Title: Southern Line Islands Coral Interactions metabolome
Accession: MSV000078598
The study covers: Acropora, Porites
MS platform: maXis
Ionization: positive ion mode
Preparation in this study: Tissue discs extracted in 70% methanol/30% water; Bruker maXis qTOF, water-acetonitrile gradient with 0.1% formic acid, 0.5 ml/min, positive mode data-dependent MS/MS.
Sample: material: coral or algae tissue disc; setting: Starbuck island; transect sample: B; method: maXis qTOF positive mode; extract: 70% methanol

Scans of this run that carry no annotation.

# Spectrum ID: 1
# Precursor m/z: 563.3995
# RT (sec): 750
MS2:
90.9746	104
130.1602	84
158.9626	278
162.9400	78
226.9502	1000
251.1299	111
282.3180	81
296.3215	79
306.1352	89
324.1568	79
337.2295	88
389.2131	106
391.2930	88
405.2824	89
433.2936	78
481.2617	81
489.3401	79
495.2814	132
510.5563	98
520.5626	98
530.3239	86
533.3533	106
560.3157	94
560.4597	121
560.6010	96
561.3423	237
561.4349	190
561.5036	99
//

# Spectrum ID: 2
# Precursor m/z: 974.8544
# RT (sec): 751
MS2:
139.0776	175
226.9588	354
227.9547	188
256.9623	197
269.1378	218
294.1705	183
362.9201	721
375.1710	205
380.1761	205
430.8486	188
430.9128	1000
430.9643	201
447.1956	197
449.2435	205
486.9100	183
498.9056	454
498.9586	179
505.8529	175
519.3080	192
522.5928	450
566.8814	249
579.2360	205
627.2358	236
634.8671	445
701.3332	179
702.8586	454
708.4882	240
934.7411	214
//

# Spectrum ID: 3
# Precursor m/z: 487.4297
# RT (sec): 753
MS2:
137.1295	202
151.0444	234
158.9645	578
163.0725	229
191.0718	303
207.1002	202
236.0920	211
250.1458	225
273.1136	206
277.1247	206
283.9721	248
289.2115	202
291.0932	225
317.1834	211
347.1673	211
385.9343	211
395.2172	220
402.3356	202
405.2392	211
417.3868	266
419.2616	248
427.2497	422
429.3099	353
469.3164	216
485.2422	312
485.3650	1000
485.3972	427
485.8180	229
//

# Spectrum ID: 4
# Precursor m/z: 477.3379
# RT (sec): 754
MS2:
124.1196	349
135.1232	322
151.1204	309
153.0522	315
158.9650	322
159.9589	309
172.1107	510
174.1324	369
223.0893	315
235.1421	362
245.1067	329
277.1382	410
285.1643	336
295.1406	322
302.1825	369
353.1976	315
387.3220	336
407.2735	309
429.2814	570
429.3400	584
431.2383	376
432.2943	349
474.4015	497
474.4923	356
475.2726	631
475.3071	1000
475.3497	456
475.3589	530
//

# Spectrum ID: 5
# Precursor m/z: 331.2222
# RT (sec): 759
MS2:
119.0829	625
123.0819	607
123.0996	642
149.1015	518
172.1082	500
176.0419	625
199.8790	482
229.0778	660
235.1332	607
265.0760	678
265.1506	500
273.1471	768
274.1480	553
275.1210	375
275.1606	714
279.8322	196
282.1811	589
288.7824	625
289.0733	1000
293.1245	642
304.1755	625
329.1511	768
//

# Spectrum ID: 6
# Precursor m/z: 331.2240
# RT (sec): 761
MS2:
97.0810	513
132.9853	436
137.0975	372
156.0691	449
189.8889	346
203.1373	449
218.1945	564
219.0391	385
239.1337	795
240.2646	590
252.7667	474
265.1125	410
319.1617	462
329.1921	1000
//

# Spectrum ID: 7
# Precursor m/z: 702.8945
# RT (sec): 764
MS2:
158.9631	171
162.8893	76
166.0981	67
226.9497	1000
227.9499	125
249.1486	71
255.0930	76
278.1392	67
279.2090	63
285.0426	82
294.9395	82
351.7321	78
362.9239	343
363.9296	64
365.2071	79
375.1712	61
430.9149	128
431.2745	67
432.9709	63
433.3437	63
438.4590	71
616.5352	73
638.2103	65
699.4847	90
699.5320	114
699.5723	68
699.6288	128
700.6207	118
//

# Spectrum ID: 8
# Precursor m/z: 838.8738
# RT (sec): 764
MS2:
174.1399	123
226.9484	241
233.1801	113
333.1704	108
362.9214	254
389.1977	111
389.2920	118
403.3177	160
430.9091	1000
432.9212	121
435.3763	108
446.3839	123
446.9854	111
472.8668	121
498.8964	177
522.5941	153
523.5914	209
566.8895	859
567.8923	379
580.8901	113
634.8723	209
651.4978	116
702.8635	394
773.4382	113
834.8286	106
836.5755	158
836.6174	126
836.6757	130
//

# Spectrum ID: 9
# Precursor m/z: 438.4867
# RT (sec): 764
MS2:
109.1042	925
123.0793	851
123.0992	740
167.1360	833
172.1677	796
207.0667	759
208.0789	907
223.1007	759
242.2725	740
263.1209	796
275.1234	759
277.1774	796
286.7050	740
309.1447	889
322.3535	889
325.1612	907
327.2282	759
336.2583	1000
347.2151	907
348.9492	740
357.1729	740
371.1582	777
373.2115	777
383.2678	759
390.2940	759
435.2755	907
435.3596	851
436.2711	759
//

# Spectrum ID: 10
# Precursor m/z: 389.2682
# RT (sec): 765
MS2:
107.0862	600
123.0421	789
137.0550	495
149.0217	600
153.0842	453
172.0323	537
172.1159	421
178.9799	400
178.9986	506
184.9822	937
193.0769	811
197.0748	411
205.1555	432
209.0653	421
219.8549	516
221.1198	400
223.8391	547
235.1252	463
248.9921	474
257.1130	495
298.9562	558
303.2318	863
333.1600	379
333.2075	569
334.0473	558
341.1749	389
347.2604	411
387.2370	1000
//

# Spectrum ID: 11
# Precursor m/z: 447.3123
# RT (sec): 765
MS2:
107.9675	576
109.0996	359
111.0038	317
123.0421	331
158.8130	331
158.9647	554
167.0334	331
174.9291	324
175.9520	705
181.0843	345
191.1023	317
225.0945	410
235.1299	317
259.0186	626
263.1576	511
275.1223	317
289.1518	396
307.1485	345
357.2551	331
378.2625	352
391.2091	367
399.2241	367
403.2667	352
427.7076	338
445.2431	511
445.2746	978
445.3279	1000
445.3590	762
//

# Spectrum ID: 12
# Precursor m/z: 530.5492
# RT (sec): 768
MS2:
111.1128	593
158.9629	698
161.0936	547
172.1158	524
197.0803	582
197.1110	582
233.1137	547
233.1532	593
243.9425	524
248.1729	547
262.0738	558
277.1779	547
291.1578	628
311.6876	651
329.2012	814
359.2567	558
373.2467	582
388.2056	582
403.2545	605
432.3051	616
433.3237	558
443.3397	756
471.2201	582
471.3579	896
527.3455	698
527.4079	605
527.4266	1000
528.4005	826
//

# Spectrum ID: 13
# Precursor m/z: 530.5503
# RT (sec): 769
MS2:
123.1132	478
137.0159	478
157.1176	533
195.0355	598
226.9524	1000
245.1480	543
249.9392	609
263.0972	565
265.0022	500
285.1350	663
295.1529	543
301.1396	522
319.1899	511
329.1772	500
333.2704	489
347.1874	489
401.2921	794
414.2495	500
415.8918	500
433.2302	500
442.1996	478
445.3631	663
471.3445	500
485.3947	533
511.3638	478
513.3700	500
527.3745	761
528.3096	598
//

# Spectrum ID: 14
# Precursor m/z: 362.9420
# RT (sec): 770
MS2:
123.8962	168
135.0497	161
137.0648	171
158.9648	1000
176.9811	182
180.1861	182
193.0891	171
207.1423	161
226.9490	636
237.0819	217
247.0934	161
249.1092	192
249.1594	175
273.1873	168
277.1790	182
293.1321	322
294.1758	168
297.1395	161
305.2189	178
312.3217	164
316.1675	199
316.2135	164
343.1974	196
361.1701	297
361.2049	689
361.2197	458
361.2281	367
361.2712	853
//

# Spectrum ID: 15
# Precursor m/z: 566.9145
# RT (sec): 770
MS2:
45.9452	63
90.9809	57
109.1062	63
111.0776	90
132.9875	51
158.9627	449
175.1377	52
179.0658	54
226.9501	1000
228.9589	52
235.1291	55
247.0871	51
254.2818	59
265.1383	54
282.3146	105
283.3221	77
284.2868	51
361.2648	51
362.9281	71
426.1751	51
445.4073	63
501.3450	69
510.5657	77
563.3738	104
564.3877	223
564.6414	53
565.3308	83
565.3665	100
//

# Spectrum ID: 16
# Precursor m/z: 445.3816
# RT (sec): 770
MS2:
107.9626	606
123.0413	1000
132.9852	452
171.0944	433
174.0096	462
203.1513	462
232.1098	433
251.9603	404
253.0672	471
259.0132	414
263.1416	567
317.2336	443
321.2022	423
335.1892	423
335.2391	471
347.1503	414
353.2213	462
383.2767	721
387.2470	414
388.2871	452
389.2392	471
402.2862	414
431.2812	414
443.2176	452
443.2876	616
443.3162	654
443.3240	702
443.3456	567
//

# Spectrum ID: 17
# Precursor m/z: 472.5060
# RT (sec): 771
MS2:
116.0529	798
128.1502	696
131.0846	620
172.1137	734
174.1119	595
175.0350	557
179.1403	532
189.0914	557
198.9941	595
209.1207	532
241.2124	760
255.2852	620
275.1678	582
291.2302	532
305.1594	671
319.2040	633
337.1841	544
359.2159	620
372.2337	557
392.2173	645
413.3019	532
417.3036	557
425.3618	911
427.3221	532
455.1929	645
470.2415	544
470.3353	1000
470.3788	620
//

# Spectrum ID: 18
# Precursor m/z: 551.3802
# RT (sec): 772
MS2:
96.9241	288
158.9624	503
179.1083	270
191.1276	300
199.1288	294
201.1703	294
205.1619	282
237.1094	270
247.0964	270
254.2834	270
270.3293	270
282.2734	288
282.3148	1000
285.2324	300
319.1898	473
333.1250	288
349.1274	294
351.2041	324
359.2543	282
405.2569	389
419.3122	330
435.2084	341
492.5509	563
508.5423	725
509.5379	300
548.3555	341
549.3580	827
549.8594	288
//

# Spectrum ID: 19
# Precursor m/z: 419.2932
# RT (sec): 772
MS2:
111.0079	453
137.0546	463
145.1013	516
158.9674	663
207.1357	442
219.1705	537
231.1001	905
235.1296	558
237.1219	589
265.1000	442
281.1349	473
288.1395	505
291.2018	463
292.1536	421
293.1921	610
331.1881	453
333.2035	495
335.1756	463
353.1898	495
359.2603	1000
361.1604	484
371.2765	473
398.8817	453
401.3190	453
416.2268	463
417.2198	568
417.2629	779
417.3135	768
//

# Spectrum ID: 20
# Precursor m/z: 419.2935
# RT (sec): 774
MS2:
127.0369	308
158.9600	397
162.0626	308
165.0524	329
192.0830	363
193.0813	295
217.1158	377
223.1636	308
226.9407	288
240.0938	336
248.1071	384
249.1899	377
273.1664	295
293.1401	308
303.1888	322
321.2081	308
333.1674	315
333.1950	295
345.2048	336
350.0997	342
360.2253	315
361.2701	295
372.2450	336
399.2517	308
401.2941	295
417.2385	1000
417.2966	753
417.3744	445
//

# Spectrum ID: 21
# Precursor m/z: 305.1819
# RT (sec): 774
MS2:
123.0906	792
133.0972	736
146.0740	698
152.1154	736
172.1132	943
188.9730	962
189.0442	491
189.1920	340
193.0801	604
195.0820	906
201.8364	547
212.2284	604
250.1617	1000
259.1282	981
276.1384	509
288.2411	660
303.1379	623
//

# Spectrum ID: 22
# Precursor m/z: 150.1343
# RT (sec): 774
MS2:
86.8835	421
106.0547	283
106.9564	186
107.0697	255
116.0486	207
119.0589	1000
120.0783	276
121.0760	262
133.0725	172
134.0967	586
135.1050	759
135.1255	421
//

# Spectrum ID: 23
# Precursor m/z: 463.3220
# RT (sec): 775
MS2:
123.0950	296
139.0779	324
140.1173	338
158.1515	303
167.1414	352
207.0613	366
207.1415	317
242.2465	910
253.0630	324
272.1410	317
291.2291	510
302.7847	317
311.1818	310
346.2520	352
349.1952	373
352.2069	345
373.3492	421
391.2114	310
401.2965	641
411.6956	345
443.3554	421
444.3769	352
461.2054	573
461.2485	317
461.2823	683
461.3172	793
461.3582	1000
461.4164	338
//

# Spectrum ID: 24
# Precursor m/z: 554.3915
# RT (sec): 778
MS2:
186.1008	204
216.9206	267
218.9238	173
226.9530	471
236.1265	177
237.1031	165
247.1213	173
253.0986	173
254.2802	208
267.0731	169
268.9597	231
284.2918	165
294.9373	188
311.1441	173
352.8879	255
375.3311	177
417.3783	165
425.2753	192
426.1952	173
434.2993	212
488.3719	173
492.5537	247
497.3633	177
511.3813	227
520.7769	231
551.3555	1000
552.3983	239
552.6069	329
//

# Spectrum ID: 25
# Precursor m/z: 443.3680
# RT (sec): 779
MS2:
108.0794	603
109.0957	629
137.0624	564
158.9640	552
172.1216	654
177.0922	526
180.8010	590
181.0821	577
194.0914	564
205.1190	564
207.1078	513
233.1114	526
250.1939	590
279.1406	949
305.2046	539
343.1786	603
345.1836	693
351.1890	769
355.2224	513
367.2086	513
373.1864	552
377.2268	526
385.3093	513
386.2720	513
399.2305	1000
401.2997	577
423.2378	590
441.3453	808
//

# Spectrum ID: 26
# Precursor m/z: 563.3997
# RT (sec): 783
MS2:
123.0446	64
149.1188	70
158.9662	340
216.9259	69
223.0930	67
226.9084	76
226.9524	1000
259.2340	79
265.2743	73
268.3074	69
270.2900	69
275.1612	64
282.3098	86
291.1350	70
294.1916	79
345.2318	64
350.1939	77
351.1481	67
362.9342	121
428.3265	64
435.1792	64
449.1744	66
503.3164	73
526.8401	69
560.3698	107
560.4378	85
561.3256	252
561.3659	168
//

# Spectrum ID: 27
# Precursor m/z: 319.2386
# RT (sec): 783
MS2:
112.0530	390
140.1201	244
140.9838	171
146.9973	342
161.1320	325
170.0260	260
203.1002	276
208.1547	309
229.1777	309
261.0993	374
261.1443	301
261.1797	268
273.1114	219
274.2243	228
317.1342	471
317.1960	1000
//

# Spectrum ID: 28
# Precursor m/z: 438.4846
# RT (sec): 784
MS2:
98.9210	238
109.0976	195
113.0008	276
121.0611	229
138.0239	229
141.0923	214
168.1829	205
186.1809	1000
187.2018	186
200.2028	248
205.1130	214
206.9815	281
209.0915	195
210.1317	205
215.2199	233
228.2321	190
237.0967	214
242.2516	214
263.1256	195
270.1378	200
280.1420	210
281.1490	190
301.1769	205
334.1750	224
371.1680	376
373.1397	214
427.6545	210
436.2788	333
//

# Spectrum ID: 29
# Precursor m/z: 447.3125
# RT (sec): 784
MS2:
89.1091	359
107.9655	382
178.8603	351
178.9865	573
182.1037	359
209.1138	359
209.9702	389
217.0868	389
243.1416	451
261.1406	351
263.1676	351
285.1377	412
291.1583	351
311.1437	351
314.1633	367
319.2318	382
341.1936	344
379.1693	405
385.3076	557
387.2593	397
388.2651	428
389.2282	619
389.3246	389
415.2213	374
431.2760	382
445.2786	779
445.3262	1000
445.3634	802
//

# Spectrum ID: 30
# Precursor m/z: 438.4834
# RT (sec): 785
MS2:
135.1211	580
155.1773	617
163.1059	482
165.1228	568
173.0967	605
183.0639	605
186.1829	1000
187.1882	531
187.8315	482
195.1908	482
207.0990	568
214.2208	617
215.2200	518
233.1445	494
234.0054	482
235.1302	494
242.2472	518
256.9538	506
325.1589	568
337.2749	580
351.1327	518
353.1533	482
371.1561	482
373.1706	593
377.2272	531
405.2307	506
419.0385	531
436.2569	716
//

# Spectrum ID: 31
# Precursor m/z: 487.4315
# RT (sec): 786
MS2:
158.9649	1000
163.0729	270
216.9215	671
217.9205	290
219.9673	408
226.9479	467
233.1233	388
237.1494	276
265.1086	296
287.1444	283
293.1519	290
299.1322	322
347.1533	316
363.2750	329
377.3346	283
387.2501	342
417.3819	447
419.2476	316
422.2307	276
427.2062	303
427.3148	276
427.3584	329
429.3746	283
453.7919	335
455.2559	309
469.2874	322
485.2725	290
485.3911	586
//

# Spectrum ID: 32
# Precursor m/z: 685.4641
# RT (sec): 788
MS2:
123.0415	456
149.0932	478
158.9602	456
226.9544	685
242.9196	522
243.9396	478
267.9140	500
295.2357	533
304.1526	522
311.2890	467
322.0880	467
331.2574	804
336.9254	467
354.0527	467
359.2511	631
393.4052	533
464.9265	478
473.4107	522
478.0731	467
481.2694	533
588.5936	587
612.3986	641
619.1006	478
665.7670	500
677.9525	500
683.4207	1000
683.6098	946
683.6274	652
//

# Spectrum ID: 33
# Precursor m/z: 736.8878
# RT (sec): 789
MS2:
131.0561	192
136.0495	204
175.0940	171
193.2063	171
226.9465	1000
226.9934	196
243.9444	171
294.9372	279
303.2335	175
362.9241	754
367.2017	179
378.9032	192
394.9977	175
397.0851	188
430.9094	617
452.2593	179
483.9355	204
498.9013	629
514.8666	175
535.2243	179
566.8825	392
568.8729	188
569.4798	171
662.3460	179
702.8645	367
703.8508	204
733.0385	175
734.7531	200
//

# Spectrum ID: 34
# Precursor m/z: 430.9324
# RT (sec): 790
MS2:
90.9741	110
100.9556	67
147.0608	49
158.8971	66
158.9615	1000
159.9626	52
160.9686	51
161.0217	62
207.2431	54
226.9488	445
275.1351	52
293.1321	48
297.0709	55
299.0054	58
319.8516	51
331.2966	59
343.7430	55
347.1815	70
365.2013	62
371.2316	109
372.1796	63
373.2594	52
388.2812	56
390.2643	62
406.2627	58
429.1543	59
429.2247	56
429.2773	58
//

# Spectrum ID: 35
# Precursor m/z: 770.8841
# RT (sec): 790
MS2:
107.1451	28
136.1188	29
158.9602	49
211.0570	36
226.9489	1000
227.9506	53
242.9221	45
261.1007	28
263.1198	80
263.1565	36
294.9350	155
295.9384	36
359.1409	27
362.9231	710
363.9246	57
364.9223	32
430.9110	507
431.9104	42
432.8939	27
488.4415	29
498.8999	118
498.9403	62
502.8690	28
566.8898	74
634.8661	54
668.5982	28
693.8492	34
728.8021	38
//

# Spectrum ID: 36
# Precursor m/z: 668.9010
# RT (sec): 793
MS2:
115.0731	237
158.9616	203
164.0733	232
191.0310	193
192.9034	227
226.9515	1000
227.9491	203
242.9253	517
258.9069	261
277.1386	203
322.1582	242
362.2325	227
362.9263	493
363.9391	440
392.2442	198
394.8791	232
395.1983	237
400.9325	203
422.2265	222
430.9095	580
439.2821	256
498.8994	242
516.4703	198
540.4625	237
551.7930	213
626.7651	251
635.4000	203
665.4614	213
//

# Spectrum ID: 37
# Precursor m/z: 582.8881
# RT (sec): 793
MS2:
106.9460	309
158.9661	289
174.9402	322
176.9331	322
191.1823	309
199.0920	282
220.2124	275
226.9497	691
242.7848	275
242.9228	1000
243.9278	315
253.0793	618
262.1548	289
277.1055	362
277.1850	282
303.1871	302
308.8792	362
324.7857	295
325.1660	275
351.1617	342
451.2606	477
513.4351	329
523.2410	329
537.2515	349
580.2928	349
581.2953	322
581.3315	483
581.3636	302
//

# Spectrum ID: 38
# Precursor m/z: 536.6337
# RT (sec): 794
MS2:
106.9483	580
161.0912	710
193.0885	609
200.9355	666
220.9379	1000
241.0695	565
254.1060	594
280.2650	623
282.9059	870
305.1689	594
318.7924	551
335.9161	623
345.2013	565
353.1192	565
359.2231	725
378.8822	565
394.8062	609
394.8752	696
409.1677	696
427.0904	666
450.7860	681
451.0142	739
461.3227	638
465.3069	594
471.3198	580
479.8008	652
490.2903	594
500.2921	783
//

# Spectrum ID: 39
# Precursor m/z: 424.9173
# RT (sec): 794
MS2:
109.0996	234
195.0627	193
204.9532	208
220.9344	812
221.9396	198
231.9423	208
232.9288	203
236.0403	208
240.8841	218
242.8869	193
253.1497	254
257.1897	213
279.0933	188
288.9232	1000
308.8831	193
334.2365	188
344.9018	259
346.2116	228
351.1658	198
354.8080	228
355.7384	188
362.2813	234
363.8362	213
373.2739	279
422.2473	218
422.2729	289
422.9338	249
423.2079	239
//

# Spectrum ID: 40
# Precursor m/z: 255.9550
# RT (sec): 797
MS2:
112.9265	248
113.0111	261
121.0652	217
124.9361	325
128.9598	318
136.1198	236
139.0051	223
140.9161	713
143.9981	363
147.0063	287
150.9515	293
151.1105	287
153.0742	242
157.0146	293
158.9286	1000
160.9571	229
169.0017	306
171.1041	261
176.9422	236
179.0312	261
183.1469	299
186.9404	255
211.8920	242
212.9218	293
216.9475	344
217.8553	312
225.9252	306
227.0005	478
//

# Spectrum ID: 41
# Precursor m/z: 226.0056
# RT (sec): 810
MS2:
87.9367	369
94.9354	426
95.9777	328
98.9624	524
101.9507	443
103.9358	344
104.0129	353
104.9548	336
106.9317	320
107.0820	377
116.9487	287
120.9514	713
121.0850	320
123.9467	229
125.9400	467
126.9663	295
137.9652	484
138.9635	467
141.9492	254
142.9754	402
148.9458	312
156.9705	771
163.9430	246
167.9246	353
174.9811	1000
182.9343	303
184.9318	402
184.9715	443
//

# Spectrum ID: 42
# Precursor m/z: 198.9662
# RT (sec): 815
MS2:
96.9316	300
96.9630	367
97.9671	350
101.0143	383
106.9914	267
114.9726	192
116.9776	283
117.9300	325
120.9528	567
122.9487	383
123.9533	500
138.9595	1000
140.9565	350
149.9946	142
150.9516	408
152.9536	492
156.9730	708
157.9615	308
161.9714	350
171.9540	400
174.9722	683
175.9757	275
176.9805	658
192.9280	258
194.9820	367
196.8996	342
197.0021	367
//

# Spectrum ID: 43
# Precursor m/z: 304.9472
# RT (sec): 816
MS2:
158.9987	500
162.1386	614
166.9280	614
171.1198	614
172.9394	1000
174.8922	414
175.0317	643
197.9559	600
208.9473	743
219.0882	614
223.9433	857
227.8910	743
232.9527	586
235.8654	457
237.0136	486
239.8472	757
245.8987	500
247.8834	686
252.9048	785
262.9607	600
263.8973	471
274.9029	429
286.9248	443
288.2039	343
296.8297	371
303.1324	486
303.1770	628
//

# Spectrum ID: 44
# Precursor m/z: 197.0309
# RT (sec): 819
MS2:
105.0650	387
106.9915	351
107.9944	351
109.0685	396
112.9499	351
120.9516	324
123.0223	126
132.9618	441
135.9575	406
138.9460	478
138.9602	279
140.9582	315
153.9177	234
156.9001	342
156.9695	1000
157.9765	432
158.9637	369
166.9564	369
174.9702	820
175.0003	406
176.9885	288
192.9807	469
194.8960	351
//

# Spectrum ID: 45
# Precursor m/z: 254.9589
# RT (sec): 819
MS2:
79.8823	466
105.0691	345
107.0882	388
112.9245	310
123.1216	422
124.9681	293
126.9764	345
129.0097	302
132.0453	310
136.9758	440
142.9731	354
165.9061	345
167.0489	440
167.9157	319
178.9240	379
183.9092	612
187.9316	414
198.9285	1000
201.9187	422
208.9243	345
216.9353	448
217.9437	319
220.9274	302
226.8568	345
227.9403	371
234.9413	371
246.9204	336
252.9464	345
//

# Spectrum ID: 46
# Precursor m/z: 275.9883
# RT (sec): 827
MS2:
131.9698	327
134.9497	451
143.0777	301
152.9522	345
154.9267	354
156.9722	469
158.9710	372
165.8968	655
167.9117	274
170.9610	327
172.9288	389
183.9094	372
190.9481	301
198.9290	1000
198.9540	319
201.0482	823
201.9240	434
202.9349	442
203.9285	354
204.9188	150
216.9424	327
222.9346	327
234.9521	620
235.9453	425
244.9258	327
252.9633	319
258.8391	310
261.8450	283
//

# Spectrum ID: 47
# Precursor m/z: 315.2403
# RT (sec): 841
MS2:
107.0559	276
110.9605	306
128.0676	336
134.9465	321
136.9283	597
140.9683	313
152.0559	276
176.9089	231
186.9920	313
189.9129	336
191.0832	246
194.9184	306
209.2041	194
210.9465	269
220.8662	231
252.9698	373
258.9276	358
276.9153	351
277.9197	142
284.9315	343
294.9261	1000
295.9348	209
296.9286	90
312.9397	269
//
